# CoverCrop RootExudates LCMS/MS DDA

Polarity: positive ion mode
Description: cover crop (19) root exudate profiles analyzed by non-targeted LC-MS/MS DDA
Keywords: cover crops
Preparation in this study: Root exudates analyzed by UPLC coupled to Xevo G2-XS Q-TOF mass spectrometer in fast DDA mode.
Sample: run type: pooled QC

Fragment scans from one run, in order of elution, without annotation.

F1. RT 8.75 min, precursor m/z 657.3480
87.0435 38
95.0873 44
135.0851 34
163.1148 34
174.0290 38
183.1832 97
202.1025 34
320.1576 52
321.1366 43
337.2209 35
353.0217 95
397.2018 61
401.1836 46
474.2603 59
499.2155 58
533.1193 37
540.2913 35
541.3889 42
543.3049 41
575.3538 35
594.3660 57
611.2112 47
625.3365 100
625.8411 35
626.3453 52
628.3439 48
628.8411 56
648.3527 44

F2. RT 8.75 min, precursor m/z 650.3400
102.0657 60
330.1952 60
344.1478 59
352.2567 100
366.1930 60

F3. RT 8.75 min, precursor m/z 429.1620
99.1048 23
109.0624 38
135.0786 45
178.9306 31
210.0612 24
221.1404 24
227.1454 54
245.1562 88
245.1695 45
246.1575 23
249.1788 23
273.1534 55
275.1827 31
277.1684 28
277.1808 55
278.1844 21
305.1776 100
306.1786 46
328.1750 24
343.2084 25
344.1254 20
347.1203 24
370.0954 28
380.2564 42
384.3394 25
389.2292 55
389.2549 20
412.2234 24

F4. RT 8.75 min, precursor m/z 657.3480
116.0725 31
124.0524 43
135.0792 34
137.1372 37
168.1067 31
197.1660 34
213.1126 30
252.1393 34
265.1477 30
343.1271 73
344.1390 88
358.1626 33
363.3023 100
391.7110 41
392.2758 57
404.2336 88
436.0179 34
448.3159 35
465.3129 31
502.1848 41
516.1050 40
525.3314 70
531.1290 43
563.9011 40
605.3203 55
608.2985 33
641.3784 45
648.8698 38

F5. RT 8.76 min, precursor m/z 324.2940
71.0512 4
95.0881 6
96.0884 3
123.1163 5
137.1346 5
151.1098 3
161.1391 3
214.0747 3
222.0955 4
224.2354 10
225.0751 3
237.1185 4
242.2485 100
243.2491 13
243.2642 2
264.1087 2
268.1064 3
284.1873 2
284.2056 2
293.0257 3

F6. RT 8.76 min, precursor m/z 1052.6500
89.0688 5
118.0899 4
269.1545 2
295.1704 3
343.1176 2
397.2630 3
422.2047 4
485.2386 3
524.5356 5
549.3158 2
599.3598 5
697.3534 2
703.9445 2
755.2576 8
784.4028 2
788.1940 3
818.5482 2
823.9568 4
873.6359 4
894.9872 2
903.4006 4
917.4963 3
954.5020 2
976.5153 3
1026.3905 2
1035.6493 4
1036.6530 3
1052.6366 100

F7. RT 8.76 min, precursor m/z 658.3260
127.0694 15
133.0869 17
139.0845 16
177.1170 16
229.1642 12
320.2048 11
321.1494 26
339.2566 17
343.1359 100
344.1337 52
374.1782 14
393.0311 14
428.3199 12
430.2753 15
488.3062 22
497.3500 15
505.3991 24
516.7538 14
518.7885 12
525.1993 13
541.1642 13
549.8795 14
564.3371 11
613.3406 11
616.3425 17
622.3989 15
628.7197 27
649.2282 17

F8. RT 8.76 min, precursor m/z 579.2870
105.0742 70
135.0831 100
152.0473 39
166.0970 52
217.1090 38
221.1670 49
233.0716 39
236.1200 60
249.1591 52
261.0404 47
271.1655 46
293.2112 67
295.1548 41
366.1820 44
415.9539 72
441.1110 73
460.3005 72
501.1844 85
506.3263 49
520.2134 38
520.3514 47
539.2507 68
539.2992 70
540.1359 62
548.2607 70
550.2377 58
561.3135 48
561.3517 77

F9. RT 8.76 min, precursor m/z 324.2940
81.0713 3
95.0872 11
109.0991 6
109.1057 8
111.1182 2
121.1007 3
123.0858 5
149.1007 4
163.1508 4
172.0779 2
175.1084 3
188.1194 2
191.1778 3
195.0832 2
201.1302 2
212.1082 2
214.0582 5
224.2276 4
224.2432 3
224.2567 3
240.1284 3
242.2488 100
243.2587 7
248.1763 4
279.1224 3
284.2114 5
292.1476 3

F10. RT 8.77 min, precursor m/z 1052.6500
209.1134 6
532.2834 4
535.3485 5
538.2756 5
596.1812 10
624.2280 4
672.8578 4
676.0178 6
754.2361 4
756.4302 5
773.2562 5
809.3144 9
836.7325 4
838.3688 4
880.3654 6
892.3625 4
913.8219 4
927.4709 7
971.8058 4
977.5262 4
1011.3611 7
1035.5936 8
1035.6313 5
1035.6600 4
1036.3289 4
1043.6097 4
1045.4326 6
1052.6432 100

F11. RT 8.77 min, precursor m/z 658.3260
96.0643 35
105.0698 26
154.1302 33
225.1319 18
279.2002 30
285.1469 20
288.1420 21
323.1684 25
337.2243 26
343.1346 87
344.1286 28
345.0555 21
391.2299 38
404.3035 27
405.2452 24
435.1685 18
440.2515 19
452.2353 23
476.2691 31
487.1901 35
505.2514 25
520.2424 24
540.2637 26
560.2224 27
570.2829 28
607.8127 19
641.4371 24
658.3186 100

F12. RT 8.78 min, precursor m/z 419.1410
101.0409 28
137.1051 71
155.0138 38
167.1332 55
176.1104 28
187.1544 33
193.1320 61
196.1351 29
201.1658 29
208.1871 29
209.1317 29
233.1230 93
261.0967 39
265.1491 47
276.1671 35
285.1441 29
289.1312 88
291.8340 51
308.2266 40
320.1728 35
329.1936 41
331.1910 33
332.2595 29
337.1176 87
342.1176 60
373.2471 100
401.2586 29
402.2699 47

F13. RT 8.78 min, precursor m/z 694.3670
137.1308 61
155.1072 65
221.1191 47
233.1594 42
266.1527 40
282.1427 43
285.1743 90
308.2333 43
317.1922 44
337.1714 92
347.9346 40
359.1145 66
375.0804 71
394.2244 58
401.2526 78
421.9298 40
434.2255 61
470.0640 45
507.2993 64
540.3190 75
545.3046 40
556.5893 87
557.3427 44
611.8554 100
618.3776 79
636.3053 70
654.2232 48
676.2896 57

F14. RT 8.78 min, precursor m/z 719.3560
126.1352 3
265.1114 3
265.1449 5
267.1409 4
345.1332 3
434.3392 3
449.2376 3
459.1779 9
469.2698 3
489.4607 4
512.0925 4
520.2975 3
529.1935 4
570.2792 6
571.3110 6
586.3524 4
609.2786 3
618.9576 3
637.3193 3
638.2827 6
675.2137 4
680.4288 4
696.6858 4
701.3389 4
701.4612 4
711.2133 3
715.7516 4
719.3623 100

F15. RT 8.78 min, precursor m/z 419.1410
107.0701 22
163.0891 16
163.1134 27
177.0988 32
177.1858 33
210.1563 22
211.1368 17
214.0358 17
221.0835 24
221.1231 28
231.1285 28
241.1690 38
251.1664 20
256.1686 19
264.1116 20
290.1451 28
296.1617 20
337.0524 20
337.1112 100
337.1313 37
337.1828 23
338.1140 28
343.2361 19
347.1389 19
377.2225 21
384.3378 16
389.8652 18
401.2756 27

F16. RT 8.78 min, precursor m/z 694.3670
89.0624 33
117.0698 40
123.0891 60
133.0968 50
148.1106 29
199.1288 33
263.1601 100
286.1516 51
355.1854 52
375.2213 35
393.4615 35
419.2409 35
469.2483 68
476.1567 36
482.1671 36
485.7715 29
486.3767 31
552.2991 29
560.6686 30
569.2662 39
584.2685 30
595.9724 36
608.1981 41
613.3064 33
621.4373 77
635.3980 38
636.2600 29
647.4077 47

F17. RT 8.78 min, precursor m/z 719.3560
109.1021 19
127.0878 20
265.1176 42
265.1337 85
274.8852 20
324.1953 21
339.1862 23
345.1327 20
397.1507 24
462.1384 36
504.5684 23
507.2666 23
571.2781 21
595.1268 22
604.4598 35
605.2841 35
612.3228 23
617.3140 23
619.4023 30
624.7843 22
638.9543 20
673.3418 25
678.2918 27
678.3936 35
679.0989 20
679.2550 100
703.3467 23
714.3816 25

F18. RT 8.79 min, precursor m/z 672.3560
80.0559 3
124.0819 4
177.1165 7
177.1319 2
203.1086 3
311.1234 3
343.1366 5
353.1307 3
361.1122 3
370.6947 7
415.2632 3
421.1929 5
428.8181 3
440.8234 3
447.2473 4
497.2007 3
513.8123 3
514.1703 3
531.7838 2
537.2913 2
543.3495 2
564.6522 4
591.3433 4
594.9755 2
611.3064 3
633.3618 3
659.8546 4
672.3625 100

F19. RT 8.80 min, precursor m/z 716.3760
188.9851 43
223.0845 34
251.1012 100
367.1991 46
381.1203 81
395.2779 42
405.2357 42
443.2240 35
447.3483 51
464.1011 41
477.2645 68
497.1588 45
519.2590 35
529.2607 54
548.2917 50
567.7785 35
589.2757 45
591.2578 46
611.9661 38
616.3906 38
617.8458 38
654.2748 42
657.2531 41
671.3068 45
675.3607 54
689.0146 38
693.7980 66
707.3898 36

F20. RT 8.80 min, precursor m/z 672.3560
239.1644 24
265.1493 24
273.1319 23
335.1628 22
343.1250 31
343.1382 38
353.1856 33
357.1610 31
357.2331 30
400.2536 20
419.2550 39
429.2313 27
440.2610 27
473.2506 100
507.3595 23
537.1809 20
549.9315 22
554.3113 20
590.9689 24
601.2729 48
614.3253 33
615.3083 24
626.3153 37
631.3287 32
635.3460 19
639.1705 20
643.7241 18
654.3774 37

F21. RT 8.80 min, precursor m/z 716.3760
120.0817 34
159.1147 30
193.1063 28
293.0885 32
293.1355 33
306.2531 40
327.1840 77
484.2267 29
487.2336 28
499.2930 75
507.3664 58
509.1836 29
529.2145 42
536.2241 28
549.2086 30
558.2596 38
559.2801 27
575.5066 46
617.3802 29
623.8203 47
648.3799 33
653.8589 31
659.3542 28
673.3463 28
696.6970 100
698.3680 42
701.6788 41
708.8575 32

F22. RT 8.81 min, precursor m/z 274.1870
83.0841 35
95.0490 26
100.0704 44
105.0333 61
105.0397 50
119.0843 42
120.0861 23
146.0997 22
147.1212 22
157.1013 100
159.1125 24
165.0832 56
170.1009 55
171.0700 22
171.1210 26
175.1094 66
175.1195 66
180.0414 25
183.1062 22
186.1381 56
189.0592 32
214.1324 45
222.0965 32
229.1695 56
259.1387 35
260.1588 26
261.0780 24
274.1857 48

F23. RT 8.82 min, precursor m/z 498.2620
82.0761 43
87.0485 54
105.0713 90
112.1137 48
121.0728 51
164.1149 60
181.0818 40
184.1317 44
202.1079 56
217.1145 52
219.1753 97
241.1048 40
250.1796 49
269.1992 41
277.1611 48
292.1665 68
300.1801 56
303.0870 56
340.1561 65
359.2350 44
385.2307 52
401.6938 48
421.2619 62
424.2287 75
440.7238 41
452.2081 48
452.2760 49
481.3195 100

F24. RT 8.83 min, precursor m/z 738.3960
70.0684 29
177.1091 45
183.0600 33
228.9938 41
254.2045 56
305.1516 36
331.1632 31
343.1217 31
355.1739 100
358.1631 29
375.2768 45
386.1018 68
391.1648 32
465.1925 38
495.2948 31
548.2958 32
557.5387 47
573.2780 47
605.1827 30
614.2462 30
632.9638 32
636.4670 40
638.1304 41
638.4326 31
668.3435 38
685.2803 47
698.5687 75
710.0760 39

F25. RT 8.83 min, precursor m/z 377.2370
92.0615 15
123.0771 22
129.0770 45
140.1185 23
151.1532 15
153.0981 18
175.1529 39
192.0699 16
193.0836 18
219.1722 15
221.1396 24
223.1410 24
227.1255 38
228.0916 21
232.0570 43
232.1394 15
259.1129 17
263.1924 16
277.1950 32
277.2188 37
294.8286 16
295.1655 65
313.1485 19
317.1582 23
319.2270 25
320.2283 15
359.2176 25
377.2398 100

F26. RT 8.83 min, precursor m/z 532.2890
100.0891 16
105.0723 13
163.0285 12
231.1463 12
239.0615 16
241.1248 12
291.1514 13
291.1670 100
309.6647 13
319.0123 12
319.1531 46
319.1625 18
320.1608 19
326.8493 15
351.1805 15
351.1978 16
365.1632 12
367.1265 12
384.2054 15
387.6707 12
413.2231 19
420.2363 16
428.1402 23
438.2322 12
442.0194 15
491.2731 36
493.1306 26
503.8071 26

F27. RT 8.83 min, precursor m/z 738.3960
89.0580 4
99.0465 4
123.0466 4
125.0636 5
305.1587 6
322.2238 5
349.2367 4
417.8864 4
500.5959 14
509.1236 4
515.1240 4
538.7385 7
546.4214 8
587.2024 4
609.3782 4
613.8159 5
616.1854 5
618.6192 12
635.8692 9
636.8373 7
657.2594 9
661.1363 8
671.3577 5
692.2573 6
703.3853 4
718.7355 4
725.3982 16
738.4063 100

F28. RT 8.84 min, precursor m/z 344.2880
70.0597 4
71.0652 3
83.0879 3
88.0756 39
106.0848 12
106.0908 4
132.0805 4
133.0925 4
141.0650 6
145.1085 5
146.1158 6
157.1037 5
164.1177 5
168.9782 4
169.0717 4
173.1364 3
175.1295 3
217.8715 4
234.1521 4
237.2337 4
244.1259 3
257.1790 4
262.1535 3
263.2470 3
283.2610 100
283.2717 54
284.2660 14
304.2783 3

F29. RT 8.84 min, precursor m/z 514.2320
109.0990 79
129.0792 34
133.0981 33
182.1282 59
183.0664 99
199.0932 33
210.1030 41
216.0804 42
221.1181 49
237.0939 36
262.1425 56
263.1338 44
268.0958 34
321.1433 47
322.1836 89
351.1414 79
353.2185 74
368.2587 34
372.2231 49
385.1519 38
392.1567 100
413.2299 48
433.2463 37
442.3544 55
454.2852 42
457.0704 64
471.1798 34
471.2595 40

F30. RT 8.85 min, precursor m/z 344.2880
73.0308 3
78.9825 3
81.0732 5
88.0736 27
88.0810 38
106.0887 6
109.1014 4
122.0735 8
136.9288 3
150.0663 3
159.0270 5
160.0798 3
204.1433 3
217.0584 8
220.0912 3
231.1937 4
239.0958 8
252.1409 5
257.1775 4
263.2467 6
283.2639 100
284.2623 7
284.2806 8
287.1575 4
300.2060 8
303.2693 5
304.1834 6
327.2912 4

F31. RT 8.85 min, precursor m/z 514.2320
80.0502 36
96.9275 35
101.0706 71
111.0854 55
133.0904 35
147.1104 35
175.1524 35
262.1124 67
263.1355 67
267.1361 33
275.1657 38
285.1801 43
321.2515 39
329.1752 43
345.2171 36
351.1491 62
353.1945 38
384.2635 100
411.0621 43
427.2059 64
433.2870 36
446.2050 48
450.2401 51
456.3027 35
457.2222 62
468.7222 45
496.2589 39
497.2764 72

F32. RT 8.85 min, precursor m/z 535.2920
77.0381 9
110.0645 10
127.0537 8
133.0304 9
135.0805 19
135.0916 17
165.0971 9
173.1059 15
195.1143 10
208.1399 9
277.1568 10
305.1815 21
307.1591 11
344.2773 9
350.2234 9
351.1646 9
353.1930 9
363.2415 21
366.1718 9
396.2276 9
474.3457 9
475.3829 10
491.3682 9
495.2535 9
518.2940 11
518.3267 12
518.4665 11
535.2940 100

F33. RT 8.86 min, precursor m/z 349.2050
98.0974 46
109.1018 60
124.1217 36
135.1154 100
139.0797 79
147.0827 40
163.1492 36
169.1066 36
183.1189 46
186.9855 36
203.1479 66
221.0816 78
222.1017 48
229.1213 40
231.2003 39
233.0231 46
233.1501 36
237.1813 45
248.1615 37
255.0473 55
263.1617 69
264.0301 54
265.1570 42
291.1693 46
305.1612 37
325.1552 40
332.1749 48
349.2005 64

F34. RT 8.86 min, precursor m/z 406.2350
83.0864 23
107.0845 20
165.1268 19
171.1187 19
175.1497 26
189.1637 31
198.0680 28
210.0726 27
214.0912 20
243.1908 20
263.1606 21
267.9537 22
287.1742 21
294.2138 19
294.8506 36
314.3027 26
318.2416 29
321.2514 48
343.1014 20
345.3247 30
347.2349 26
349.1970 26
361.1452 24
363.2493 20
366.2135 27
388.2646 45
388.3127 41
389.2603 100

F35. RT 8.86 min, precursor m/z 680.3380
165.1230 7
221.0665 6
223.0955 10
282.1168 23
321.1248 7
353.2484 7
361.1178 6
371.1076 6
381.1687 6
397.2141 7
421.0797 8
435.2610 8
437.1892 10
485.3379 8
496.2762 7
503.3516 11
514.2739 15
583.3116 7
590.2075 9
631.3657 7
641.7541 9
644.3736 7
650.3689 6
650.8494 6
658.3448 45
662.4247 18
669.0385 7
680.3437 100

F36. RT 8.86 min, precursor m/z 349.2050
80.0527 22
83.0805 39
105.0387 27
111.0920 35
125.0978 29
127.1093 40
129.0287 100
149.0940 20
157.0990 20
159.1160 48
160.1259 23
175.0594 20
191.1516 19
193.0840 76
198.1256 23
221.0820 36
235.1138 22
238.1667 21
261.1404 30
263.0625 31
264.0019 21
265.2042 20
291.1747 30
292.1280 49
303.2071 28
304.1328 27
305.1689 24
331.2438 29

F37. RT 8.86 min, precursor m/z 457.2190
97.0687 10
119.0867 23
119.0947 20
121.1004 12
192.1785 10
197.0783 11
203.1415 16
203.1482 19
226.1490 12
231.1367 24
232.1405 18
241.1335 20
259.1305 50
259.1433 20
263.1634 28
273.1507 12
287.1272 11
291.1568 53
305.1696 55
305.2177 10
306.1868 16
319.1589 18
323.1972 10
336.2408 11
359.2934 12
376.1775 16
397.1992 14
457.2207 100

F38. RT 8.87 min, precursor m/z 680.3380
105.0666 66
131.0827 51
223.0899 55
224.1098 45
240.1559 40
287.1237 93
293.1909 75
303.2108 93
327.1762 61
334.1792 57
354.7713 100
371.2287 40
387.1907 42
394.3083 43
397.1159 84
405.9956 63
453.1956 51
463.3024 94
469.2371 40
521.3839 58
524.1556 57
528.0927 42
530.2872 42
590.6993 81
658.3388 61
663.2662 42
663.5114 76
672.3831 42

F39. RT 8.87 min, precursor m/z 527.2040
117.0928 33
184.0791 67
187.0783 35
208.1741 52
226.0692 40
235.0385 38
248.0702 35
265.0714 72
265.2193 37
279.1717 37
292.1580 37
295.1494 56
311.1481 34
326.1443 38
329.1405 66
329.2613 54
335.2066 33
365.2685 43
373.1855 43
382.2223 100
389.2014 49
413.1252 45
435.2315 63
463.2962 55
467.2432 33
476.6741 38
489.3781 54
510.2823 44

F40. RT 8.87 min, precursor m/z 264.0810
79.0546 80
93.0723 33
96.0887 32
96.0944 99
108.0853 58
109.0616 58
119.0499 36
119.0812 37
122.9495 32
129.0710 41
148.0825 48
149.0192 73
158.1038 50
160.0940 39
182.1521 61
188.0709 39
193.9288 33
210.0653 46
220.0830 43
220.1097 52
221.1145 49
221.1245 100
232.1365 59
235.0964 54
248.0750 51
249.1238 40
249.1474 93
249.1590 81

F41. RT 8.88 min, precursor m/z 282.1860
69.0621 24
81.0764 27
95.0829 35
107.0896 30
109.1088 22
111.0803 24
123.1171 44
133.0686 100
134.0725 25
134.1036 24
143.0292 30
145.1050 29
147.1235 39
148.0428 28
149.1013 23
160.1170 27
194.1093 27
194.1193 32
197.1417 30
226.1230 24
238.1724 38
241.1118 37
251.0907 23
251.1665 33
265.1027 38
265.1540 25
266.1008 33
266.1164 59

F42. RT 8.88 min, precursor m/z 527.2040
97.1011 55
125.0981 51
131.0505 57
135.0776 66
165.0961 66
189.0448 62
211.0955 57
240.1042 60
263.1843 51
264.1206 96
278.1541 96
284.1253 74
289.1414 55
322.1713 70
334.1467 51
337.1383 53
348.0924 60
352.1854 62
363.1324 70
367.1589 55
374.2047 60
378.1068 60
383.2861 83
393.2662 100
427.2647 53
449.2105 70
459.2999 53
497.7901 70

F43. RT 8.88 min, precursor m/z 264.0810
81.0696 47
91.0542 33
96.9989 39
109.0708 35
122.0654 32
123.0876 39
123.1248 26
131.0888 32
132.0894 40
133.1092 86
139.1124 32
149.0241 26
149.0974 28
163.0842 55
165.1100 26
175.0885 58
180.0867 28
186.0719 39
189.0728 33
194.0970 54
205.0785 54
208.1154 100
221.1166 45
222.0803 56
235.1196 26
236.1178 35
249.1267 32
250.1519 28

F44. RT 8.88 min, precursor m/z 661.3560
121.0620 8
155.0889 7
193.0921 8
293.1751 9
334.1944 9
356.2286 8
361.7201 8
368.1796 10
379.1648 8
403.2084 8
421.1663 12
429.2186 8
483.1216 8
564.4360 11
571.3354 9
577.1561 8
580.0833 10
582.2912 8
593.3332 16
599.9112 13
602.4076 15
603.2685 14
603.9585 9
605.2017 8
620.2678 13
645.3608 9
653.2832 13
661.3539 100

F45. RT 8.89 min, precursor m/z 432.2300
105.0313 8
123.0801 8
175.1446 8
176.1601 10
203.1383 22
211.0994 9
231.1398 100
231.1570 14
232.1479 9
245.1622 10
259.1297 10
259.1434 9
260.1346 10
263.1585 46
263.1731 54
264.1615 9
289.2323 8
291.1566 77
292.1629 15
295.1933 16
295.2057 8
308.2261 15
323.1888 13
333.8457 13
345.2956 10
389.0673 10
397.3245 8
415.1505 15

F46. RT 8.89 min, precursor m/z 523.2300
127.0685 31
173.0630 35
205.1272 35
211.0932 35
215.1049 42
237.0808 48
265.0941 44
280.1136 74
281.9950 31
282.1023 31
285.1329 31
355.1973 56
361.1311 35
367.0848 32
367.1621 58
377.2758 40
385.2126 100
394.0393 53
397.1714 40
400.2113 36
404.2620 35
426.6955 57
441.1670 48
457.4125 38
465.2853 73
465.9806 37
477.2302 41
480.9283 62

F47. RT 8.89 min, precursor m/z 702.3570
115.0672 31
133.0880 54
133.0979 35
275.9577 54
356.1051 37
357.1321 31
369.2320 38
384.3378 55
389.1433 35
405.2569 31
414.2969 34
419.2893 36
449.2770 44
483.7530 38
487.2839 30
489.3053 36
494.1701 31
532.9057 37
532.9691 35
549.2980 33
572.3302 39
606.6452 34
619.1631 30
621.2128 29
652.7156 55
658.2258 36
661.2871 100
685.8954 98

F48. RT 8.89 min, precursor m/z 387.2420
79.0530 21
83.0851 23
105.0824 100
109.0728 46
125.0263 32
166.1297 49
187.1194 74
203.1539 30
211.0787 22
212.0902 30
216.1069 38
219.1031 36
219.1267 51
235.1657 25
243.1302 28
267.0616 25
269.0916 21
275.1023 25
286.1820 48
287.8627 22
296.2066 32
300.1329 24
312.1728 24
325.3120 32
327.2226 28
328.8505 24
347.2243 68
370.2146 41

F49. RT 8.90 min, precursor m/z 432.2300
101.0287 8
156.9322 9
165.0966 10
183.1428 12
203.1351 15
203.1448 14
208.1476 10
215.1385 9
231.1413 100
232.1358 15
235.1674 15
235.1776 13
259.1296 8
259.1413 9
263.1654 71
263.1772 42
264.1659 16
279.1510 8
291.1610 83
292.1638 23
293.1838 10
295.1924 75
323.1950 14
350.2135 8
355.2102 16
387.2612 8
403.1685 8
415.2817 8

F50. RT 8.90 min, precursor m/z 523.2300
118.0492 42
171.0742 49
176.0813 39
200.1454 38
207.1770 36
208.0785 54
223.0619 43
223.1228 58
261.1852 46
294.1755 39
300.1961 42
303.1199 56
305.1337 54
307.1510 43
337.2533 61
340.1960 36
348.1607 46
354.1953 38
360.2491 76
395.0313 100
436.1716 44
467.2135 43
479.2958 89
482.1933 44
483.2807 37
494.3425 46
495.2086 40
505.3018 47

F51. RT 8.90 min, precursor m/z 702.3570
171.1080 27
222.1543 30
253.1407 24
309.1808 30
322.1694 33
355.2032 50
358.7456 28
367.1543 40
368.1670 34
411.3058 60
419.2427 40
438.7132 47
452.7185 31
455.1825 80
498.2390 39
581.2299 29
587.2191 37
593.0404 58
616.1951 36
626.3141 35
641.4020 28
647.9896 40
660.3347 30
661.0750 52
666.8769 37
666.9030 25
686.2036 32
696.0536 100
